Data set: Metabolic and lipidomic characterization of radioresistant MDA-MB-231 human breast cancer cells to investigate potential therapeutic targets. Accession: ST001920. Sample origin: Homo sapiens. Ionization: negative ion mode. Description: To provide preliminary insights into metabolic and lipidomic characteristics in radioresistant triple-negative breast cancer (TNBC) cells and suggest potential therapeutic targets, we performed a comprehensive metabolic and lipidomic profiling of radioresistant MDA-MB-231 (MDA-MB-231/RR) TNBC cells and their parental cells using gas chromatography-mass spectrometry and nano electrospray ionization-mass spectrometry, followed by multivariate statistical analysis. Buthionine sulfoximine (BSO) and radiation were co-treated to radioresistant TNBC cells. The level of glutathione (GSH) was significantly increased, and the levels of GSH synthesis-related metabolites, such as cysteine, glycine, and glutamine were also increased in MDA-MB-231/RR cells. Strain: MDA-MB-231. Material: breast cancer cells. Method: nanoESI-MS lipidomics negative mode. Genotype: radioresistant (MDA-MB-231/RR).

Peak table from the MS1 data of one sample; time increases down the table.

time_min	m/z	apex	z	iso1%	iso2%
1.84	791.4	2.9e3	-	-	-
1.84	1089.8	2.8e3	-	-	-
1.84	1064.6	2.6e3	-	-	-
1.84	1034.7	2.5e3	-	-	-
1.84	1045.7	2.5e3	-	-	-
1.84	535.8	5.4e3	-	-	-
1.84	567.1	5.3e3	-	-	-
1.84	761.4	5.3e3	-	-	-
1.84	614.5	2.9e3	-	-	-
1.84	719.6	4.1e3	-	-	-
1.84	721.5	3.4e3	-	-	-
1.84	775.6	3.3e3	-	-	-
1.84	744.6	2.9e3	-	-	-
1.84	1058.0	2.8e3	1	65	-
1.84	1056.1	2.8e3	-	-	-
1.84	864.0	2.6e3	-	-	-
1.85	559.5	5.8e3	-	-	-
1.85	589.0	4.0e3	-	-	-
1.85	508.5	2.6e3	-	-	-
1.85	565.7	5.4e3	-	-	-
1.85	538.0	5.0e3	-	-	-
1.85	558.0	4.0e3	-	-	-
1.85	630.9	3.8e3	-	-	-
1.85	556.2	2.8e3	-	-	-
1.85	831.0	2.6e3	-	-	-
1.85	623.0	2.6e3	-	-	-
1.85	592.1	5.4e3	-	-	-
1.85	624.1	3.0e3	-	-	-
1.85	1039.5	3.0e3	-	-	-
1.85	634.8	2.7e3	-	-	-
1.85	759.6	6.0e3	-	-	-
1.85	748.5	5.2e3	-	-	-
1.85	818.4	5.0e3	-	-	-
1.86	583.6	4.5e3	-	-	-
1.86	776.6	2.9e3	-	-	-
1.86	597.9	2.9e3	-	-	-
1.86	845.4	2.5e3	-	-	-
1.86	638.6	2.5e3	-	-	-
1.86	792.5	2.8e3	-	-	-
1.86	666.2	3.5e3	-	-	-
1.86	634.2	3.4e3	-	-	-
1.86	865.6	2.5e3	-	-	-
1.86	612.8	4.7e3	-	-	-
1.86	576.0	4.2e3	-	-	-
1.86	630.9	4.1e3	-	-	-
1.86	558.4	4.0e3	-	-	-
1.86	1062.4	2.7e3	-	-	-
1.86	1039.8	2.7e3	1	93	-
1.86	761.7	4.2e3	-	-	-
1.86	508.8	3.7e3	-	-	-
1.86	600.2	3.4e3	1	56	-
1.86	1013.0	2.7e3	-	-	-
1.86	861.6	2.5e3	-	-	-
1.87	578.2	6.3e3	-	-	-
1.87	580.3	4.7e3	-	-	-
1.87	590.3	4.5e3	-	-	-
1.87	596.5	3.9e3	-	-	-
1.87	588.9	3.7e3	-	-	-
1.87	637.1	2.5e3	-	-	-
1.87	761.2	6.3e3	-	-	-
1.87	577.2	3.0e3	-	-	-
1.87	746.5	2.7e3	-	-	-
1.87	618.1	2.6e3	-	-	-
1.87	556.6	5.0e3	-	-	-
1.87	1040.5	3.2e3	-	-	-
1.87	749.6	3.0e3	-	-	-
1.87	639.1	2.5e3	-	-	-
1.87	887.6	5.8e3	1	36	-
1.87	549.0	3.8e3	-	-	-
1.87	833.4	2.8e3	-	-	-
1.87	721.6	2.9e3	-	-	-
1.87	591.4	2.7e3	-	-	-
1.88	790.4	4.9e3	-	-	-
1.88	595.2	4.6e3	-	-	-
1.88	590.1	4.6e3	-	-	-
1.88	833.6	3.1e3	-	-	-
1.88	1039.2	2.6e3	-	-	-
1.88	863.6	4.1e3	-	-	-
1.88	508.6	4.1e3	-	-	-
1.88	667.2	2.7e3	-	-	-
1.88	616.1	5.5e3	-	-	-
1.88	579.1	3.6e3	-	-	-
1.88	773.5	2.6e3	-	-	-
1.88	1068.9	2.5e3	-	-	-
1.88	608.4	6.1e3	-	-	-
1.88	818.4	4.9e3	-	-	-
1.88	568.1	4.7e3	-	-	-
1.88	809.3	3.7e3	-	-	-
1.88	744.6	3.1e3	-	-	-
1.88	666.2	3.0e3	-	-	-
1.88	593.4	2.9e3	-	-	-
1.89	633.1	3.4e3	-	-	-
1.89	510.1	3.3e3	-	-	-
1.89	722.5	3.6e3	-	-	-
1.89	509.6	3.5e3	-	-	-
1.89	1041.7	3.2e3	-	-	-
1.89	718.6	5.8e3	-	-	-
1.89	887.6	5.7e3	-	-	-
1.89	560.1	4.9e3	-	-	-
1.89	1038.6	2.9e3	-	-	-
